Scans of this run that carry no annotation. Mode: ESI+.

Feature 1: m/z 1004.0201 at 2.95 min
high (25-100%): 83.0184,125.0258,351.0536,519.0040,587.0640,684.8568,706.5116,789.9673,796.3051,804.5672,943.9868,944.9872,946.0132. mid (5-25%): 545.2978,641.7925,763.9409,904.1681,948.4116.

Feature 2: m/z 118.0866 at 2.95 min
high (25-100%): 118.0860. mid (5-25%): 101.0050,112.9784.

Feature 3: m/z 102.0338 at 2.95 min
high (25-100%): 79.0184,83.0500,88.0216,97.0259.

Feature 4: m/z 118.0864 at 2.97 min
high (25-100%): 118.0872. mid (5-25%): 99.0783.

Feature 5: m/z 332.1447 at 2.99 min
high (25-100%): 116.9815,149.0610,149.9928,229.0110,266.1326,266.9115,267.0512,288.9331,293.1827,299.1974,307.1934.

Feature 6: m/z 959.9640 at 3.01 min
high (25-100%): 959.9644. mid (5-25%): 297.2232,380.8044,462.2927,498.0821,543.1592,564.7279,602.0366,688.2314,789.9832,804.6678,808.3545,828.7214,881.3052,897.7881,922.0114,940.9819,957.9935.

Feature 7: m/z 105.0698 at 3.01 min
high (25-100%): 77.9668,105.0710.

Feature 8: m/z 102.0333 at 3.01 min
high (25-100%): 79.0174,84.9650,88.0224,97.0288. mid (5-25%): 97.0896,100.0283.

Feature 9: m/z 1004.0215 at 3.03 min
high (25-100%): 84.9082,267.9778,471.4421,482.8889,498.8812,513.9346,583.0485,638.9548,647.1670,715.8577,723.8851,756.8086,830.7146,943.9783,944.9883,945.0262,947.7316. mid (5-25%): 596.6686.

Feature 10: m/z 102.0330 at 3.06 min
high (25-100%): 79.0166,83.0862,85.0622,88.0228,97.0309.

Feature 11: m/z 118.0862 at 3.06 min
high (25-100%): 118.0863. low (0-5%): 99.0406.

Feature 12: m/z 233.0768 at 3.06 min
high (25-100%): 168.9226,198.1814,207.0522,233.0746.

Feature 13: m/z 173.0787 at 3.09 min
high (25-100%): 84.9576,104.0241,114.0861,130.9652,131.9362,132.0024,139.9882,156.9721,173.0771.

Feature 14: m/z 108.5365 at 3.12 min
high (25-100%): 98.5110. mid (5-25%): 87.0019,89.5025.

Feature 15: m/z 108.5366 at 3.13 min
high (25-100%): 86.5408,97.5132,98.5111.

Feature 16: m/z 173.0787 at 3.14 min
high (25-100%): 173.0784. mid (5-25%): 104.0099,109.0988,130.0500,130.9629,131.9293,134.0638,150.0219.

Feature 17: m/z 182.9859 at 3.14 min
high (25-100%): 97.9672,109.1029,113.9640,115.9797,127.9681,139.9765,141.9594,142.9628,144.0058,148.9767,156.1388,159.9700,160.9724,165.1151,177.9834,178.9979,179.9781. mid (5-25%): 142.0918.

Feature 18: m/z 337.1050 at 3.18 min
high (25-100%): 337.1015. mid (5-25%): 117.0891,121.0325,173.0924,183.1174,202.9761,205.0185,209.0651,215.9097,245.0745,257.2442,286.9765,299.8958,335.2488. low (0-5%): 216.9655,234.9181,295.1979,335.1323.

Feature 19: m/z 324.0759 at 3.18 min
high (25-100%): 121.0288,140.9991,153.0541,155.0601,176.9955,189.0453,192.0089,194.0084,202.0029,209.0134,211.0041,227.0229,257.0529,259.0505,266.0598,266.1813,273.0335,285.2918.

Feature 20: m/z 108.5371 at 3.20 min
high (25-100%): 78.0019,89.5044,98.5109. mid (5-25%): 89.4706,89.5759,89.7585,97.5191,98.5624.

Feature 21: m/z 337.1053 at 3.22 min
high (25-100%): 197.0075,201.0348,221.9719,244.8783,284.0908,287.0909,296.1275,315.0124,335.1721,337.1062. mid (5-25%): 211.0242. low (0-5%): 331.8357.

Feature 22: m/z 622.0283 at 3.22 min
high (25-100%): 276.8761,289.9408,308.9204,313.1592,338.0681,341.9391,476.0160,537.3878,560.0324,622.0312. mid (5-25%): 249.1400,250.9065,341.2299,367.0657,434.9186,450.7775,476.0048,577.2018.

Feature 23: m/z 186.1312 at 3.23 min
high (25-100%): 98.9891,127.0970,129.0859,140.9896,143.9605,143.9939,163.1163,176.0630,181.1266,186.1278. mid (5-25%): 84.9558,125.9855,163.0295,167.1058.

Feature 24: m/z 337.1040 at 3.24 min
high (25-100%): 337.1045. mid (5-25%): 111.0782,211.0386,234.9393,239.1385,277.1044,278.0517,284.9123,296.9834,303.2236,308.8925,313.1979,316.9914,318.0860. low (0-5%): 249.7365,309.1406.

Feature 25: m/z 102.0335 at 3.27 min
high (25-100%): 79.0189,84.9594,88.0271,97.0269.

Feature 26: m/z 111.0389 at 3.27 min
high (25-100%): 77.9949,87.0037,88.0210,99.0137,108.0155.

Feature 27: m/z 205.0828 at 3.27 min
high (25-100%): 128.9482,205.0839. mid (5-25%): 132.9588,159.0085,187.0034.

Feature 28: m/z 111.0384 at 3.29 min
high (25-100%): 77.9984,88.0239,96.0114,97.0270,98.0046,99.0138. mid (5-25%): 99.8593.

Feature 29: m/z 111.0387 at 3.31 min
high (25-100%): 87.0019,96.0094,97.0250,99.0149,100.0084. mid (5-25%): 77.9984.

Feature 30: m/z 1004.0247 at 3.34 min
high (25-100%): 181.0839,295.1842,943.9923. mid (5-25%): 140.0706,242.1176,286.0343,379.0106,414.2868,563.0078,594.8879,662.9244,721.6191,758.8445,806.9369,814.0794,924.8963,945.0046,946.0189.

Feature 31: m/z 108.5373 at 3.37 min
high (25-100%): 86.0053,97.5132,98.5106. mid (5-25%): 100.1973.

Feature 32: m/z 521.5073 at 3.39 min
high (25-100%): 95.0133,125.0301,261.0265,279.1665,289.0748,314.8782,337.1038,339.1179,359.2539,435.9804,437.0811,445.1393,461.2886,465.0965,490.0002,498.4919,507.4807,507.9980.

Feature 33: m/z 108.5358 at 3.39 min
high (25-100%): 86.0034,87.0056,97.5171,98.4814,98.5103,98.5353. mid (5-25%): 87.6725,97.6605,98.7855,99.6568.

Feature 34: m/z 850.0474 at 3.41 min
high (25-100%): 175.9918,228.9026,245.9465,264.8271,267.0510,319.9395,325.9197,356.9179,368.9763,388.3715,440.0037,655.9963,675.9758,807.4899,807.9974,808.0757,808.9848,850.0460.

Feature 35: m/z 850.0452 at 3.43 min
high (25-100%): 234.9698,666.0449,808.0014,850.0520. mid (5-25%): 227.9532,245.9342,254.0243,315.9341,329.9734,339.9423,414.9869,449.8327,470.6783,545.0652,563.9630,589.2089,783.1146,809.0174.

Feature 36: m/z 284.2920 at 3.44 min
high (25-100%): 85.1024,245.0339. mid (5-25%): 82.9739,111.0866,113.1347,155.1740,167.1470,169.1913,183.2034,199.0302,201.1307,202.9845,213.1609,262.0716.

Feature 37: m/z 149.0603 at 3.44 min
high (25-100%): 112.9529,121.0606,149.0581. mid (5-25%): 130.0046,131.9270,132.0001.

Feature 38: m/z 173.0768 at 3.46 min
high (25-100%): 114.0967,131.0312,131.9316,139.0747,141.0628,143.1102,150.0111,155.1131,163.0701,173.0804. mid (5-25%): 151.0146.

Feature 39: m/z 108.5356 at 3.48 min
high (25-100%): 89.9696,98.5130,99.0129. mid (5-25%): 87.3824.

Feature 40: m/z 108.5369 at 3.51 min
high (25-100%): 98.0125,98.5124. mid (5-25%): 87.0038,87.5442,96.0114,97.5152.

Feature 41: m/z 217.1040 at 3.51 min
high (25-100%): 217.1057. mid (5-25%): 87.9707,109.1029,132.0024,151.9345,174.9727,181.1534,195.0148,199.1311,201.1505,207.9627,213.9743.

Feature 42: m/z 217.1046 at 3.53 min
high (25-100%): 125.0924,126.1106,130.9652,177.0193,182.0912,183.1012,194.9466,194.9843,195.0509. mid (5-25%): 118.0655.

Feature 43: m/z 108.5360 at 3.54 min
high (25-100%): 86.5057,87.0038,96.0036,97.5113,98.5126,100.5220,108.5368.

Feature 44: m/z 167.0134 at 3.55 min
high (25-100%): 84.9631,97.9928,109.0593,125.9834,144.0023,149.9635,150.1194,151.0952. mid (5-25%): 162.0082,163.0245.

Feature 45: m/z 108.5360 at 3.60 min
high (25-100%): 87.0019,90.9452,96.0075,106.0329.

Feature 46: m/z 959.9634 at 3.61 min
high (25-100%): 157.0842,178.0126,289.1291,293.1385,320.9112,365.1450,371.1947,418.6683,458.8755,645.9135,659.7904,677.9702,690.8262,698.8333,790.0005,940.9872,957.9941,959.9749.

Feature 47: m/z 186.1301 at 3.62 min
high (25-100%): 84.9577,101.0629,116.0009,127.0916,145.1080,146.1081,156.0817,162.0057,163.1145,166.0206,167.1085,180.0181,181.1282,182.1341,186.1319.

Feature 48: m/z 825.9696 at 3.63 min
high (25-100%): 263.8996,265.9024,284.9158,339.8947,340.8227,435.8604,502.9301,531.0107,559.9387,617.7223,636.9749,664.7478,703.8822,720.4288,732.1026,733.8679,737.1405,825.9747.

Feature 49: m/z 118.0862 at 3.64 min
high (25-100%): 118.0849. mid (5-25%): 96.6983.

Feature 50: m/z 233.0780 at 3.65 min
high (25-100%): 85.0383,114.0947,150.0536,190.9443,233.0795. mid (5-25%): 107.0302,193.0902,214.9031,215.1363,217.1002.

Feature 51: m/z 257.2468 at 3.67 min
high (25-100%): 95.0477,111.0469,111.0909,117.0934,145.0336,149.0399,163.0779,197.0774,235.0857,239.1418,241.0115,241.0763,257.2450.

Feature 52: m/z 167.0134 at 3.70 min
high (25-100%): 84.9578,97.9909,100.9930,102.9725,105.0323,124.0850,126.9492,134.0132,140.9991,141.1054,151.0965,162.0083.

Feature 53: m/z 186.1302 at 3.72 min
high (25-100%): 114.9882,116.0009,125.0835,127.0926,135.0831,145.1030,146.1032,156.1040,162.0107,163.1150,181.1240,182.1073,186.1292. mid (5-25%): 117.9770,180.0181.

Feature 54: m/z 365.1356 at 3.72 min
high (25-100%): 195.1340,196.1380,231.1156,251.1240,306.1176,307.1097,341.0722,365.1372. mid (5-25%): 134.8891,189.0371,194.0998,199.0358,201.9068,287.1685,303.1198,305.0403,313.9514,319.0797.

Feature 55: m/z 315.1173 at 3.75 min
high (25-100%): 105.0363,113.0580,128.9866,129.0295,149.0586,150.0609,167.0416,173.0453,179.0059,212.2099,230.1375,246.9734,255.0813,257.1070,287.0404,291.1031,296.0626,304.9744.

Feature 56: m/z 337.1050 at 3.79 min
high (25-100%): 139.0359,337.1049. mid (5-25%): 137.1360,155.1393,167.0685,168.0739,169.0699,182.9910,190.0497,191.0953,194.9815,212.8591,231.0159,238.1160,264.0901,288.0484,296.0421,331.2242.

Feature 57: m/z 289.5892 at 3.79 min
high (25-100%): 121.0283,122.0450,146.9599,169.0182,191.0624,195.0002,205.1314,213.0063,213.0585,214.0151,217.0738,219.0730,223.0336,229.2035,231.0173,269.0684,278.0801,279.0761.

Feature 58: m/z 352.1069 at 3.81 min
high (25-100%): 106.9602,139.0355,143.9962,159.0085,167.0647,180.9929,195.9960,213.0621,216.9946,222.0549,263.1120,269.1115,278.0852,281.1245,287.0888,288.1191,306.9842,337.1440.

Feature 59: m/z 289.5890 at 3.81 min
high (25-100%): 86.9667,89.0892,102.9704,113.0565,116.0009,143.0793,147.0298,167.0698,229.0560,241.0452,247.0733,250.9286,255.1598,267.0836,272.9537,278.0858,283.0296,283.0731.

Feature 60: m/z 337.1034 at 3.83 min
high (25-100%): 337.1023. mid (5-25%): 101.0628,127.1149,196.1240,221.0488,223.0691,288.8316,290.0525,297.1136,301.1880,303.0367,304.1139,321.2779,331.2095,335.3214. low (0-5%): 321.3099.

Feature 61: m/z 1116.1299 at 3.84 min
high (25-100%): 195.1351,197.2001,267.1583,269.1766,405.0963,450.9506,505.0989,716.7193,734.7348,821.7827,830.0096,866.9639,943.9902,944.9852,945.0402,971.5265,980.9616,1048.4321.

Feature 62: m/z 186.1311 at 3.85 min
high (25-100%): 127.0938,145.1030,163.1145,164.1203,179.0778,181.1214,186.1294. mid (5-25%): 97.9692,99.0648,122.1043,139.0748,161.0986,162.0512,179.1363.

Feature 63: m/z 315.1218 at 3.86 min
high (25-100%): 105.0322,115.0330,137.1403,141.0558,149.0599,159.0036,205.0432,227.0057,229.1012,232.0384,238.0577,255.0773,257.2632,266.0677,275.1225,279.0837,280.8966,292.0808.

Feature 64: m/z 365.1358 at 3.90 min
high (25-100%): 93.0675,115.0778,135.0022,138.0988,323.2872,359.0205,365.1390. mid (5-25%): 236.9944,317.1188.

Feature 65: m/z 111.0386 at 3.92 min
high (25-100%): 78.0020,79.0146,87.0038,97.0289,99.0126,99.9488. mid (5-25%): 79.0378.

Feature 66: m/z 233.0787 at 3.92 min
high (25-100%): 97.9948,173.0793,210.9579,216.0499,233.0784. mid (5-25%): 98.0105,167.9473.

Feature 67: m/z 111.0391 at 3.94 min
high (25-100%): 79.0183,88.0217,96.0075,97.0074,97.0309,99.0123,107.0199,108.0155. mid (5-25%): 87.0038,98.9733,102.0325,106.0288.

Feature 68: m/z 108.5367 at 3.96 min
high (25-100%): 97.5147,98.5122. mid (5-25%): 82.6464,87.0019,96.0055.

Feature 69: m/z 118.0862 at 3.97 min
high (25-100%): 117.0675,118.0868. mid (5-25%): 118.3314.

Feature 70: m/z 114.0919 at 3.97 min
high (25-100%): 114.0897. mid (5-25%): 84.0786,94.0482.

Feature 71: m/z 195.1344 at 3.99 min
high (25-100%): 152.0523,167.0674,171.1156,179.0858,181.9920,195.1376. mid (5-25%): 172.9669.

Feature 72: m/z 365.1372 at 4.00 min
high (25-100%): 140.0659,194.8456,195.1038,208.0661,242.9753,249.1151,281.1801,288.9805,296.7542,305.1378,313.1771,324.2354,340.8889,343.1020,343.1315,345.1340,347.0201,361.1220.

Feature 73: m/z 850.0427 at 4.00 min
high (25-100%): 312.8817,385.9545,807.9969,850.0399. mid (5-25%): 181.0813,284.9461,299.9373,301.2263,319.9185,417.9570,543.2292,586.2261,615.3630,675.9842,676.0255,749.7215,809.0109,848.3754.

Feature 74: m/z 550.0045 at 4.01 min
high (25-100%): 115.9586,144.0751,179.0193,243.9182,353.8863,402.9708,404.9886,449.0828,460.1456,526.9889,527.5079,527.9990,536.9966. mid (5-25%): 396.4843,424.2843,464.7841,495.9551,525.9927.

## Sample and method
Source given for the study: Homo sapiens
Acquired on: maXis
This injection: method: UPLC-Q-TOF maXis positive mode; material: personal beauty product
Data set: Personal Beauty products used during T0 and T7-T9
Repository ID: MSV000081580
